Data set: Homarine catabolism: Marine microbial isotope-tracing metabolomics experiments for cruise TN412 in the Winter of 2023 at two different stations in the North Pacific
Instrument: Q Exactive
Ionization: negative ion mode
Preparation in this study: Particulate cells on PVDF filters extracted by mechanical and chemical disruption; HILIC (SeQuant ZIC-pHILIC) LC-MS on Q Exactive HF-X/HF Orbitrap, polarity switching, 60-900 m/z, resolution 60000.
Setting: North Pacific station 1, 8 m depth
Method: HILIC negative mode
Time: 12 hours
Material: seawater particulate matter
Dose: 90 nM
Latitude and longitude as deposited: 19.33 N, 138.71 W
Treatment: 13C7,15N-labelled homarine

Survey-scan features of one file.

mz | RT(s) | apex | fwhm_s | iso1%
122.035 | 1474 | 2.4e6 | 35 | -
408.855 | 1480 | 6.1e5 | 8 | -
355.873 | 1480 | 5.8e5 | 8 | -
375.870 | 1480 | 3.2e5 | 8 | -
456.835 | 1481 | 5.2e5 | 8 | -
101.035 | 1481 | 2.5e5 | 31 | -
416.842 | 1483 | 1.2e6 | 8 | -
94.992 | 1483 | 1.1e6 | 15 | -
522.807 | 1483 | 3.0e5 | 7 | -
310.878 | 1484 | 2.1e6 | 8 | -
350.871 | 1484 | 1.4e6 | 7 | -
62.996 | 1484 | 4.2e6 | 20 | -
244.906 | 1484 | 2.9e6 | 9 | -
204.913 | 1485 | 5.0e6 | 12 | 2
432.816 | 1485 | 5.6e5 | 5 | -
178.934 | 1486 | 2.8e6 | 12 | -
326.852 | 1486 | 1.1e6 | 9 | -
366.845 | 1486 | 6.2e5 | 9 | -
448.790 | 1487 | 3.1e5 | 6 | -
140.939 | 1488 | 2.4e5 | 12 | -
138.941 | 1489 | 3.5e6 | 13 | -
260.880 | 1489 | 1.8e6 | 8 | -
342.826 | 1489 | 1.0e6 | 8 | -
382.819 | 1489 | 4.0e5 | 8 | -
398.792 | 1489 | 3.3e5 | 8 | -
464.764 | 1489 | 3.2e5 | 5 | -
262.878 | 1489 | 2.8e5 | 8 | -
304.870 | 1489 | 2.3e5 | 8 | -
84.008 | 1490 | 4.3e5 | 40 | -
162.959 | 1491 | 2.5e7 | 4 | -
188.939 | 1491 | 5.0e6 | 4 | -
109.040 | 1491 | 4.7e6 | 28 | -
310.878 | 1491 | 3.5e6 | 3 | -
98.024 | 1491 | 2.1e6 | 41 | -
95.024 | 1491 | 1.6e6 | 23 | -
86.024 | 1491 | 1.5e6 | 43 | -
82.029 | 1491 | 1.4e6 | 24 | -
125.035 | 1491 | 1.4e6 | 42 | -
111.019 | 1491 | 1.3e6 | 34 | -
99.019 | 1491 | 1.2e6 | 34 | -
96.008 | 1491 | 1.2e6 | 30 | 6
66.009 | 1491 | 1.1e6 | 33 | -
137.035 | 1491 | 9.7e5 | 17 | -
72.992 | 1491 | 6.2e5 | 32 | -
100.003 | 1491 | 4.3e5 | 24 | -
135.019 | 1491 | 3.4e5 | 49 | -
97.003 | 1491 | 2.4e5 | 27 | -
134.035 | 1492 | 1.1e6 | 34 | -
113.035 | 1492 | 8.5e5 | 39 | -
123.055 | 1492 | 5.1e5 | 57 | -
118.957 | 1493 | 7.6e5 | 8 | -
116.959 | 1495 | 1.0e7 | 13 | -
90.009 | 1495 | 4.9e5 | 35 | -
94.029 | 1497 | 4.7e5 | 29 | -
